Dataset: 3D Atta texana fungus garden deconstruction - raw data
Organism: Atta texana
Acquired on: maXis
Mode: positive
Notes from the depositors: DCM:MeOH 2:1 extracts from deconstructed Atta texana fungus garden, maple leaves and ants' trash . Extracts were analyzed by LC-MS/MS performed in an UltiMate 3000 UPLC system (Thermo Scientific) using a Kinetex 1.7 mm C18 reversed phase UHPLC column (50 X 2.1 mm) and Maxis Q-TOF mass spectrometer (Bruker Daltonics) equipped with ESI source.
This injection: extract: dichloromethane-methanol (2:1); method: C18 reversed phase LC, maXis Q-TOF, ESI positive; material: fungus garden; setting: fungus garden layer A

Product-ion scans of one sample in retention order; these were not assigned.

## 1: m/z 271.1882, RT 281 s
271.187 | 100; 197.127 | 17; 119.087 | 14; 131.084 | 13; 133.063 | 11; 188.080 | 11; 133.101 | 11; 171.030 | 11; 120.091 | 10; 97.063 | 9; 175.148 | 9; 143.085 | 9; 109.059 | 8; 109.097 | 7; 141.067 | 7; 199.087 | 7; 167.142 | 7; 239.069 | 7

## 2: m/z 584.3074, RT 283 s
288.182 | 100; 289.184 | 18; 270.171 | 16; 584.307 | 10; 160.062 | 9; 178.073 | 5; 271.177 | 3; 384.199 | 2; 290.184 | 2

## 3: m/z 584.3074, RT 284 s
288.181 | 100; 270.171 | 19; 289.184 | 18; 160.061 | 9; 584.307 | 9; 178.073 | 4; 271.174 | 4; 136.063 | 3; 384.201 | 3

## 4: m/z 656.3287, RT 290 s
288.181 | 100; 270.171 | 29; 656.328 | 27; 289.185 | 17; 160.061 | 11; 271.175 | 5; 178.073 | 5; 456.224 | 4; 136.061 | 3; 290.186 | 2

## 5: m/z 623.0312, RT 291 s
540.006 | 100; 623.032 | 99; 477.989 | 40; 558.016 | 35; 393.971 | 24; 475.994 | 24; 455.987 | 23; 413.977 | 16; 415.973 | 15; 331.954 | 11; 541.008 | 11; 351.961 | 8; 289.943 | 8; 457.984 | 7; 353.956 | 6; 333.949 | 5; 478.987 | 5; 395.966 | 4

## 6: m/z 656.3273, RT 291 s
288.181 | 100; 656.329 | 33; 270.172 | 31; 289.186 | 22; 160.062 | 13; 178.073 | 6; 349.197 | 6; 456.221 | 5; 367.245 | 4; 331.178 | 4; 193.119 | 3; 271.173 | 3; 165.127 | 3; 353.217 | 3; 184.075 | 3; 233.151 | 3; 351.212 | 2; 654.398 | 2

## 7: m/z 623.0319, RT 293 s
540.005 | 100; 623.031 | 91; 477.989 | 39; 558.015 | 34; 475.994 | 22; 393.970 | 19; 455.988 | 18; 415.972 | 14; 413.976 | 13; 331.955 | 12; 541.007 | 11; 351.960 | 8; 289.943 | 6; 457.982 | 6; 353.956 | 5; 291.940 | 5; 478.986 | 4; 287.947 | 4

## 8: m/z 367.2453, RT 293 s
367.247 | 100; 159.118 | 20; 161.098 | 17; 145.101 | 15; 365.235 | 14; 109.100 | 12; 347.218 | 11; 210.088 | 10; 159.083 | 10; 297.108 | 9; 150.132 | 8; 307.075 | 8; 226.132 | 8; 222.064 | 8; 215.186 | 7; 252.146 | 7; 179.111 | 7; 228.080 | 7

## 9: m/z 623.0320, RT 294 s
540.006 | 100; 623.032 | 89; 477.990 | 39; 558.017 | 35; 475.994 | 23; 393.971 | 20; 455.988 | 19; 413.976 | 15; 415.973 | 14; 541.008 | 13; 331.953 | 11; 351.961 | 10; 289.942 | 8; 457.985 | 6; 395.965 | 5; 478.987 | 4; 373.967 | 4; 287.947 | 4

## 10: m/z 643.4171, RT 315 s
333.203 | 100; 335.219 | 29; 334.207 | 19; 331.184 | 3; 336.224 | 3; 316.285 | 2; 407.332 | 2

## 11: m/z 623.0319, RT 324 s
540.005 | 100; 623.031 | 89; 477.989 | 38; 558.018 | 34; 475.994 | 23; 393.972 | 22; 455.987 | 20; 562.262 | 19; 413.977 | 15; 331.954 | 13; 415.973 | 13; 240.174 | 12; 541.008 | 12; 351.959 | 8; 502.239 | 8; 289.943 | 7; 457.986 | 6; 563.267 | 5

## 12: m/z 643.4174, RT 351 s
333.204 | 100; 334.208 | 22; 331.188 | 21; 335.216 | 6; 313.175 | 4; 332.189 | 4; 330.206 | 4; 554.214 | 4; 246.160 | 3; 641.216 | 2

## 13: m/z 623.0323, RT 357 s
540.005 | 100; 623.031 | 90; 477.988 | 39; 558.016 | 32; 393.969 | 27; 475.991 | 23; 455.986 | 21; 413.977 | 17; 415.972 | 16; 333.203 | 14; 331.954 | 14; 541.007 | 12; 457.983 | 9; 351.961 | 8; 289.944 | 8; 287.947 | 6; 478.988 | 6; 353.957 | 6

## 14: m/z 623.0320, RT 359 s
623.031 | 100; 540.005 | 96; 477.989 | 40; 558.016 | 32; 475.994 | 21; 393.969 | 21; 455.987 | 19; 413.976 | 15; 415.972 | 13; 541.008 | 10; 331.954 | 9; 351.959 | 7; 289.943 | 6; 457.982 | 5; 287.947 | 5; 478.987 | 5; 373.965 | 4; 395.966 | 4

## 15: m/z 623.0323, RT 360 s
540.006 | 100; 623.032 | 92; 477.989 | 40; 558.015 | 33; 475.994 | 23; 393.971 | 22; 455.988 | 20; 415.973 | 16; 413.977 | 15; 331.954 | 13; 541.007 | 13; 351.958 | 10; 289.943 | 8; 457.985 | 7; 353.953 | 5; 478.988 | 5; 290.926 | 5; 291.940 | 5

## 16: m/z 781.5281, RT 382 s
781.527 | 100; 184.073 | 8; 497.285 | 1; 317.208 | 1; 591.263 | 1; 593.365 | 1; 185.078 | 1; 313.272 | 1; 485.313 | 1

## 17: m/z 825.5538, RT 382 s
825.554 | 100; 245.138 | 15; 313.274 | 14; 483.367 | 11; 227.127 | 10; 497.287 | 6; 184.073 | 6; 314.279 | 3; 484.368 | 3; 498.287 | 2; 246.141 | 2; 189.113 | 2; 133.087 | 1; 177.112 | 1; 171.097 | 1; 228.131 | 1; 485.370 | 1; 239.235 | 1

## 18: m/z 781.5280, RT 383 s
781.527 | 100; 184.074 | 8; 133.087 | 2; 313.274 | 1

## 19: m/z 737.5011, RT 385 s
737.502 | 100; 184.071 | 5; 380.239 | 5; 339.288 | 1; 111.118 | 1; 735.471 | 1; 237.118 | 1; 195.096 | 1; 135.080 | 1; 733.472 | 1; 329.215 | 1; 183.115 | 1; 195.138 | 1; 242.282 | 1; 297.221 | 1; 275.200 | 1; 137.130 | 1; 133.085 | 1

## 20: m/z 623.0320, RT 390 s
623.032 | 100; 540.006 | 100; 477.989 | 34; 558.018 | 31; 393.970 | 20; 475.993 | 19; 455.987 | 17; 415.973 | 14; 413.977 | 12; 541.007 | 10; 351.960 | 8; 331.955 | 8; 483.368 | 6; 289.943 | 6; 478.987 | 6; 457.982 | 5; 353.954 | 5; 559.019 | 5

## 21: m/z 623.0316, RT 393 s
540.006 | 100; 623.032 | 95; 477.989 | 37; 558.016 | 30; 475.994 | 23; 393.971 | 22; 455.988 | 19; 413.976 | 16; 415.971 | 14; 541.007 | 12; 331.955 | 11; 289.944 | 7; 351.960 | 6; 457.984 | 6; 287.948 | 4; 290.929 | 4; 353.957 | 4; 269.939 | 4

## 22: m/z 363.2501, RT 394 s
363.252 | 100; 149.098 | 12; 169.101 | 8; 361.249 | 7; 131.084 | 7; 141.077 | 7; 136.061 | 7; 95.091 | 7; 149.156 | 6; 145.100 | 6; 324.372 | 6; 171.120 | 6; 183.119 | 6; 225.159 | 6; 280.170 | 5; 185.135 | 5; 185.095 | 5; 146.075 | 5

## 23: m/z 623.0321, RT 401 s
540.005 | 100; 623.031 | 91; 477.989 | 39; 558.016 | 35; 393.970 | 23; 607.254 | 22; 475.993 | 22; 455.986 | 20; 413.976 | 16; 415.973 | 15; 541.008 | 12; 331.953 | 11; 547.233 | 9; 351.961 | 8; 289.945 | 8; 545.217 | 7; 457.984 | 7; 575.227 | 7

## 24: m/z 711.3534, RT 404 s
217.122 | 100; 711.360 | 51; 171.116 | 16; 651.340 | 15; 235.133 | 15; 218.125 | 14; 189.091 | 13; 155.070 | 13; 505.390 | 12; 277.146 | 11; 295.154 | 9; 173.096 | 9; 184.074 | 8; 337.166 | 7; 145.101 | 6; 708.494 | 5; 457.208 | 5; 173.138 | 5

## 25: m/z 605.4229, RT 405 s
605.422 | 100; 194.124 | 4; 193.124 | 3; 337.235 | 3; 147.118 | 3; 603.408 | 3; 549.241 | 2; 293.205 | 2; 105.073 | 2; 118.088 | 2; 425.347 | 1; 107.087 | 1; 132.103 | 1; 154.121 | 1; 159.121 | 1; 279.228 | 1; 124.998 | 1; 187.109 | 1

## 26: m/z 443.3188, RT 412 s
133.101 | 100; 315.230 | 91; 175.113 | 64; 135.117 | 63; 159.119 | 59; 197.132 | 59; 185.132 | 58; 215.142 | 58; 131.086 | 54; 199.150 | 53; 147.117 | 51; 157.101 | 50; 191.106 | 50; 253.157 | 46; 425.302 | 46; 177.090 | 45; 283.168 | 44; 107.087 | 43

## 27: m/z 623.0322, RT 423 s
623.033 | 100; 540.006 | 96; 477.989 | 38; 558.017 | 33; 475.994 | 23; 393.971 | 20; 455.987 | 19; 413.977 | 13; 541.008 | 12; 415.972 | 12; 331.954 | 10; 351.959 | 7; 289.942 | 7; 457.982 | 6; 353.957 | 5; 373.966 | 5; 478.988 | 5; 290.927 | 5

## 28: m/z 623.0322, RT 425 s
623.033 | 100; 540.005 | 94; 477.990 | 37; 558.016 | 33; 393.970 | 23; 475.993 | 20; 455.987 | 18; 415.971 | 13; 413.977 | 13; 331.953 | 11; 541.008 | 11; 289.943 | 8; 351.959 | 7; 457.982 | 6; 478.989 | 5; 353.958 | 5; 395.968 | 4; 311.948 | 4

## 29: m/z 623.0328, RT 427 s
540.006 | 100; 623.031 | 88; 477.988 | 39; 558.016 | 33; 475.993 | 23; 393.970 | 20; 455.986 | 18; 415.972 | 14; 413.978 | 14; 331.954 | 13; 541.008 | 10; 351.960 | 8; 289.944 | 7; 457.982 | 6; 352.945 | 4; 395.967 | 4; 373.966 | 4; 329.958 | 4

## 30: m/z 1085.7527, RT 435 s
1085.749 | 100; 609.269 | 41; 610.273 | 17; 611.283 | 6; 631.257 | 4; 497.286 | 4; 623.251 | 3; 117.091 | 3; 233.114 | 2; 623.422 | 2; 261.159 | 2; 632.247 | 2; 481.283 | 2; 510.289 | 2; 279.228 | 2; 1083.668 | 2; 450.259 | 2; 643.417 | 2

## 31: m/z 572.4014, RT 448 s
389.248 | 100; 447.292 | 91; 117.091 | 63; 505.330 | 62; 331.210 | 59; 175.135 | 55; 340.212 | 52; 563.371 | 47; 313.197 | 45; 266.137 | 32; 371.238 | 29; 248.131 | 27; 233.174 | 27; 239.235 | 21; 400.230 | 21; 341.219 | 21; 115.077 | 20; 173.125 | 20

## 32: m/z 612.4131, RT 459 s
609.262 | 100; 610.266 | 48; 612.414 | 36; 221.153 | 24; 549.240 | 18; 389.252 | 16; 294.135 | 15; 233.173 | 13; 447.293 | 12; 609.419 | 12; 173.130 | 11; 505.336 | 10; 185.132 | 10; 211.131 | 10; 117.090 | 9; 193.123 | 9; 517.380 | 9; 171.120 | 9

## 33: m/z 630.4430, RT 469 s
389.252 | 100; 447.294 | 95; 505.333 | 81; 117.091 | 74; 175.133 | 66; 563.374 | 49; 233.175 | 43; 331.211 | 40; 335.222 | 39; 621.417 | 27; 313.198 | 25; 157.124 | 24; 448.300 | 23; 308.148 | 22; 506.343 | 21; 371.235 | 19; 627.428 | 18; 333.204 | 17

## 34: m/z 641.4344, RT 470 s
641.437 | 100; 389.248 | 32; 447.301 | 21; 639.452 | 20; 233.175 | 16; 505.329 | 14; 621.436 | 12; 175.133 | 12; 331.212 | 11; 506.333 | 11; 448.292 | 10; 423.284 | 9; 563.384 | 9; 313.196 | 8; 622.420 | 8; 381.274 | 8; 329.188 | 8; 638.282 | 7

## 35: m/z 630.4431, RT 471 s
447.295 | 100; 389.249 | 88; 505.334 | 53; 175.131 | 50; 117.092 | 46; 331.208 | 41; 563.381 | 41; 621.419 | 30; 448.297 | 27; 335.218 | 25; 233.177 | 24; 506.336 | 24; 333.210 | 20; 255.159 | 19; 157.124 | 18; 503.324 | 17; 313.199 | 16; 627.432 | 15

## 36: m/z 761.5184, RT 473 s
184.073 | 100; 429.373 | 27; 411.362 | 18; 575.502 | 11; 185.075 | 9; 189.112 | 9; 412.365 | 8; 138.091 | 8; 272.259 | 7; 430.374 | 6; 576.502 | 5; 290.247 | 4; 315.143 | 3; 278.245 | 3; 273.222 | 3; 308.258 | 3; 125.094 | 3; 274.251 | 3

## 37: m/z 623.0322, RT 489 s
540.006 | 100; 623.031 | 99; 477.989 | 37; 558.018 | 30; 475.992 | 26; 393.970 | 21; 455.986 | 19; 415.971 | 14; 413.976 | 14; 541.008 | 11; 331.954 | 9; 289.943 | 9; 351.961 | 7; 457.983 | 7; 287.948 | 5; 373.962 | 5; 478.990 | 5; 291.937 | 4

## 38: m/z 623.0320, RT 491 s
540.005 | 100; 623.032 | 94; 477.990 | 40; 558.018 | 31; 393.971 | 25; 475.993 | 24; 455.988 | 20; 413.977 | 16; 415.973 | 15; 541.009 | 11; 331.955 | 10; 351.962 | 9; 457.982 | 6; 290.928 | 6; 395.967 | 5; 289.942 | 5; 353.956 | 5; 269.936 | 4

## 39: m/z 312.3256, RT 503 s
312.323 | 100; 109.101 | 11; 107.087 | 8; 172.173 | 7; 96.090 | 6; 95.087 | 6; 187.148 | 6; 150.137 | 6; 116.103 | 5; 202.104 | 5; 144.099 | 5; 252.120 | 5; 135.079 | 5; 161.081 | 5; 186.181 | 5; 198.181 | 4; 161.133 | 4; 130.122 | 4

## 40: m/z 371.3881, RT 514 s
97.102 | 100; 111.119 | 71; 109.101 | 11; 112.122 | 10; 95.087 | 10; 98.107 | 9; 181.199 | 8; 125.128 | 8; 163.145 | 8; 149.131 | 6; 124.122 | 5; 100.121 | 5; 270.314 | 5; 126.138 | 4; 153.090 | 4; 273.189 | 4; 135.124 | 4; 228.119 | 4

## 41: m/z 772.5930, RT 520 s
184.072 | 100; 334.164 | 58; 714.492 | 24; 292.262 | 24; 195.003 | 19; 306.168 | 19; 335.168 | 17; 352.174 | 17; 288.159 | 13; 280.265 | 10; 260.161 | 10; 185.080 | 9; 715.496 | 9; 662.380 | 8; 293.265 | 8; 574.520 | 7; 264.272 | 7; 310.272 | 7

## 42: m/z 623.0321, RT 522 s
623.032 | 100; 540.006 | 97; 477.989 | 39; 558.018 | 33; 475.994 | 25; 455.987 | 21; 393.970 | 20; 413.977 | 14; 541.007 | 12; 415.970 | 11; 331.953 | 10; 457.985 | 7; 351.960 | 6; 353.955 | 5; 289.945 | 5; 478.989 | 4; 333.952 | 4; 349.966 | 4

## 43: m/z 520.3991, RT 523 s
250.143 | 100; 191.106 | 31; 296.149 | 23; 278.140 | 22; 520.398 | 17; 251.147 | 16; 149.096 | 13; 408.273 | 12; 232.133 | 11; 190.122 | 9; 505.366 | 7; 209.115 | 6; 237.110 | 4; 192.112 | 4; 279.139 | 4; 409.277 | 4; 163.112 | 4; 208.136 | 3

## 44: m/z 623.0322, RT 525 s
623.032 | 100; 540.007 | 100; 477.990 | 37; 558.018 | 32; 475.995 | 22; 393.972 | 22; 455.988 | 21; 413.977 | 14; 415.974 | 14; 331.955 | 13; 541.008 | 12; 351.960 | 10; 457.984 | 7; 289.943 | 6; 353.956 | 5; 559.021 | 4; 478.986 | 4; 333.951 | 4

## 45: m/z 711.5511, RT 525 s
308.150 | 100; 290.140 | 22; 610.469 | 21; 382.222 | 19; 251.092 | 18; 403.115 | 17; 309.153 | 16; 262.143 | 15; 435.140 | 14; 216.137 | 12; 326.160 | 10; 244.132 | 10; 280.155 | 10; 210.074 | 10; 368.202 | 8; 291.141 | 7; 480.332 | 6; 498.343 | 6

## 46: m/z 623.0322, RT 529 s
623.033 | 100; 540.007 | 98; 477.990 | 37; 558.019 | 31; 393.972 | 21; 475.995 | 19; 455.988 | 18; 415.974 | 15; 413.976 | 14; 541.007 | 12; 331.954 | 10; 351.959 | 8; 457.984 | 6; 289.945 | 5; 353.955 | 5; 290.928 | 4; 478.986 | 4; 264.122 | 4

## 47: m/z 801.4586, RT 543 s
593.274 | 100; 801.460 | 53; 533.252 | 47; 592.269 | 42; 594.276 | 31; 492.177 | 26; 534.257 | 22; 799.542 | 21; 472.153 | 10; 522.188 | 9; 184.073 | 8; 493.183 | 8; 595.284 | 6; 519.296 | 6; 432.158 | 6; 473.150 | 5; 521.306 | 4; 535.258 | 4

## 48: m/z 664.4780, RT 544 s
664.480 | 100; 552.354 | 65; 440.226 | 26; 553.357 | 24; 380.206 | 16; 324.143 | 16; 334.196 | 15; 278.138 | 14; 260.125 | 14; 662.502 | 13; 492.331 | 11; 336.217 | 11; 262.251 | 9; 234.148 | 9; 604.464 | 8; 290.213 | 8; 510.340 | 7; 508.363 | 7

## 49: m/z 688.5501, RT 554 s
181.122 | 100; 301.179 | 82; 282.279 | 49; 667.641 | 30; 264.266 | 29; 283.280 | 27; 183.137 | 25; 300.289 | 23; 302.182 | 22; 265.272 | 17; 301.291 | 15; 273.185 | 11; 111.045 | 11; 319.192 | 11; 283.170 | 11; 177.127 | 10; 231.100 | 10; 163.113 | 8

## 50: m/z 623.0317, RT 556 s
623.032 | 100; 540.005 | 96; 477.989 | 34; 558.017 | 33; 393.969 | 22; 475.994 | 19; 455.989 | 17; 413.977 | 15; 415.973 | 13; 541.010 | 12; 331.954 | 11; 351.959 | 8; 289.945 | 7; 373.968 | 5; 329.958 | 5; 341.305 | 5; 457.984 | 5; 394.974 | 4

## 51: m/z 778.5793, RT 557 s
778.580 | 100; 184.073 | 34; 185.080 | 4; 348.291 | 2; 341.304 | 2; 157.099 | 2; 107.089 | 2; 145.100 | 2; 133.102 | 2; 161.132 | 2; 109.101 | 2; 173.134 | 1; 775.539 | 1; 221.157 | 1; 123.117 | 1; 776.596 | 1; 135.119 | 1; 151.073 | 1

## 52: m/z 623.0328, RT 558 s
623.033 | 100; 540.007 | 90; 477.993 | 33; 558.019 | 28; 475.994 | 22; 393.972 | 21; 455.990 | 16; 413.978 | 14; 541.012 | 12; 415.973 | 11; 331.953 | 9; 351.963 | 7; 289.942 | 5; 349.201 | 5; 125.991 | 5; 395.964 | 4; 457.983 | 4; 559.020 | 4

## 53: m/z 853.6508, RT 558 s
334.165 | 100; 352.174 | 99; 306.170 | 27; 353.177 | 26; 335.171 | 21; 853.650 | 18; 288.158 | 17; 316.154 | 12; 519.343 | 9; 464.293 | 9; 752.567 | 8; 389.203 | 8; 538.369 | 7; 350.156 | 7; 260.165 | 6; 270.146 | 6; 426.251 | 5; 463.274 | 5

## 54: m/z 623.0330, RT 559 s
540.006 | 100; 623.031 | 89; 477.989 | 35; 558.016 | 27; 393.971 | 20; 475.995 | 19; 455.988 | 16; 415.973 | 14; 413.978 | 11; 541.008 | 11; 331.953 | 8; 289.945 | 7; 351.960 | 7; 559.017 | 6; 478.985 | 6; 353.955 | 5; 373.964 | 5; 457.982 | 4

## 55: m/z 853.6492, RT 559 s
334.164 | 100; 352.176 | 86; 335.169 | 32; 853.650 | 24; 288.158 | 21; 538.375 | 20; 366.228 | 14; 752.575 | 13; 353.178 | 12; 316.153 | 12; 306.168 | 10; 426.254 | 10; 482.311 | 9; 307.169 | 9; 464.289 | 8; 389.201 | 8; 350.159 | 8; 242.153 | 8

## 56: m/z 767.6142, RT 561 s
308.148 | 100; 195.003 | 32; 309.151 | 19; 666.528 | 14; 382.224 | 12; 306.134 | 11; 290.138 | 9; 424.270 | 8; 244.133 | 8; 554.406 | 7; 234.149 | 7; 326.165 | 7; 313.274 | 6; 210.074 | 5; 442.277 | 5; 262.144 | 4; 512.360 | 4; 438.286 | 4

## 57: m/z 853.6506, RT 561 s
334.165 | 100; 352.179 | 88; 308.150 | 52; 853.652 | 33; 538.376 | 30; 335.166 | 26; 350.164 | 25; 332.151 | 24; 132.104 | 24; 316.158 | 21; 366.229 | 21; 306.172 | 20; 242.155 | 19; 390.213 | 18; 353.178 | 17; 752.557 | 16; 288.160 | 14; 426.243 | 14

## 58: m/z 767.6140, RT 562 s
308.150 | 100; 195.003 | 35; 309.151 | 21; 290.142 | 13; 262.145 | 10; 326.164 | 10; 767.611 | 9; 244.135 | 8; 306.133 | 7; 280.154 | 6; 313.276 | 6; 288.121 | 5; 424.269 | 5; 184.073 | 4; 216.142 | 4; 272.126 | 3; 294.134 | 3; 400.253 | 3

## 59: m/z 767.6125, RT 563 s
308.149 | 100; 195.002 | 18; 309.153 | 17; 290.141 | 15; 326.158 | 12; 262.145 | 11; 251.089 | 11; 244.133 | 9; 767.608 | 8; 512.362 | 8; 452.339 | 8; 306.132 | 7; 340.213 | 7; 280.154 | 6; 288.122 | 6; 228.085 | 5; 470.349 | 5; 234.146 | 4

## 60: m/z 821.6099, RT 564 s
821.609 | 100; 305.243 | 13; 306.252 | 10; 477.321 | 8; 389.204 | 5; 133.088 | 5; 575.502 | 4; 335.258 | 3; 390.205 | 3; 95.090 | 3; 237.088 | 3; 191.142 | 3; 184.135 | 3; 323.160 | 3; 345.133 | 3; 190.051 | 3; 105.072 | 3; 277.144 | 2

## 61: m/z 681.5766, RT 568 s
264.124 | 100; 282.131 | 46; 192.140 | 22; 262.107 | 19; 190.120 | 12; 265.126 | 11; 236.129 | 9; 282.284 | 8; 280.115 | 8; 151.114 | 7; 300.290 | 6; 283.136 | 6; 666.634 | 6; 679.487 | 6; 284.135 | 5; 220.099 | 5; 218.118 | 5; 168.101 | 5

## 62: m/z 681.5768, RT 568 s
264.123 | 100; 282.132 | 49; 265.128 | 26; 192.135 | 20; 190.122 | 16; 163.114 | 12; 282.278 | 9; 193.141 | 8; 161.135 | 8; 300.285 | 6; 218.112 | 6; 236.126 | 6; 262.107 | 6; 181.124 | 6; 189.166 | 6; 121.066 | 5; 666.635 | 5; 107.086 | 5

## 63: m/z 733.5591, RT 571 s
733.558 | 100; 177.090 | 41; 313.272 | 15; 265.181 | 14; 337.233 | 14; 345.184 | 11; 333.200 | 10; 239.235 | 9; 147.118 | 9; 314.283 | 7; 474.383 | 6; 353.282 | 6; 195.103 | 5; 165.099 | 5; 193.120 | 5; 213.165 | 5; 191.155 | 5; 731.593 | 5

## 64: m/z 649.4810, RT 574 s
649.480 | 100; 468.356 | 29; 495.269 | 22; 204.112 | 19; 551.327 | 16; 646.510 | 13; 469.361 | 13; 405.362 | 12; 647.521 | 10; 423.357 | 10; 439.198 | 9; 173.134 | 8; 207.147 | 7; 119.087 | 7; 193.123 | 6; 243.207 | 6; 277.219 | 6; 209.190 | 6

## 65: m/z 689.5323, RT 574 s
689.534 | 100; 107.085 | 16; 251.239 | 16; 133.102 | 15; 591.497 | 14; 265.253 | 11; 203.180 | 11; 287.270 | 10; 307.256 | 10; 686.505 | 10; 177.099 | 9; 411.360 | 9; 191.105 | 8; 261.225 | 8; 348.264 | 8; 423.353 | 8; 123.114 | 7; 183.082 | 7

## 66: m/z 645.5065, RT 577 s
645.507 | 100; 177.089 | 52; 193.120 | 25; 337.235 | 15; 497.382 | 10; 338.236 | 5; 643.493 | 4; 147.115 | 4; 178.091 | 3; 498.383 | 3; 306.250 | 2; 409.288 | 2; 181.115 | 2; 118.106 | 2; 395.376 | 2; 218.078 | 2; 209.150 | 2; 235.172 | 2

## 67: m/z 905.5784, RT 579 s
627.281 | 100; 905.576 | 89; 567.260 | 39; 626.272 | 37; 628.284 | 32; 568.264 | 16; 629.286 | 7; 593.276 | 4; 885.546 | 4; 569.267 | 4; 903.569 | 3; 594.280 | 3; 592.276 | 2; 596.250 | 2

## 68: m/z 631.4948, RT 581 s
474.310 | 100; 530.373 | 64; 586.431 | 35; 475.315 | 31; 418.247 | 26; 531.377 | 21; 587.442 | 12; 476.319 | 7; 419.250 | 6; 362.185 | 5; 532.381 | 5; 324.208 | 4; 131.083 | 3; 113.098 | 3; 588.442 | 2; 111.120 | 2; 149.099 | 2

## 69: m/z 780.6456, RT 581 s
391.259 | 100; 521.396 | 32; 392.261 | 21; 409.267 | 18; 735.586 | 18; 279.135 | 15; 522.407 | 14; 651.529 | 10; 184.076 | 9; 736.586 | 8; 363.261 | 6; 652.530 | 5; 251.142 | 5; 539.399 | 5; 523.398 | 4; 624.469 | 4; 297.144 | 4; 777.553 | 4

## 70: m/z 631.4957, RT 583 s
474.314 | 100; 530.376 | 66; 418.248 | 29; 531.381 | 29; 586.441 | 24; 475.309 | 21; 475.336 | 18; 587.439 | 12; 362.193 | 9; 629.519 | 8; 207.122 | 8; 532.377 | 7; 476.314 | 7; 145.103 | 6; 385.348 | 6; 613.545 | 5; 215.182 | 5; 533.385 | 5

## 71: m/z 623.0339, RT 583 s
540.007 | 100; 623.031 | 87; 558.018 | 42; 477.987 | 38; 393.971 | 25; 475.993 | 24; 455.986 | 22; 413.978 | 21; 541.012 | 18; 331.957 | 12; 415.971 | 11; 351.957 | 9; 395.967 | 8; 493.998 | 8; 329.957 | 7; 289.940 | 6; 373.966 | 6; 559.020 | 6

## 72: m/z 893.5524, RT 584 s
539.242 | 100; 540.244 | 35; 615.260 | 15; 893.552 | 12; 541.251 | 10; 362.161 | 9; 616.259 | 9; 380.170 | 6; 617.259 | 4; 538.234 | 3; 614.255 | 3; 436.231 | 2; 583.234 | 2; 316.161 | 2

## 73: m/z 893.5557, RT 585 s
539.240 | 100; 540.245 | 41; 615.258 | 17; 893.558 | 10; 362.161 | 7; 616.262 | 6; 380.169 | 5; 541.244 | 5; 436.228 | 3; 583.230 | 3; 542.249 | 3; 614.245 | 2; 381.172 | 2; 360.150 | 2

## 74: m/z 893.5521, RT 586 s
539.241 | 100; 540.247 | 37; 615.257 | 18; 893.558 | 14; 541.250 | 7; 616.256 | 6; 362.158 | 6; 380.170 | 4; 583.232 | 4; 614.243 | 3; 538.231 | 2
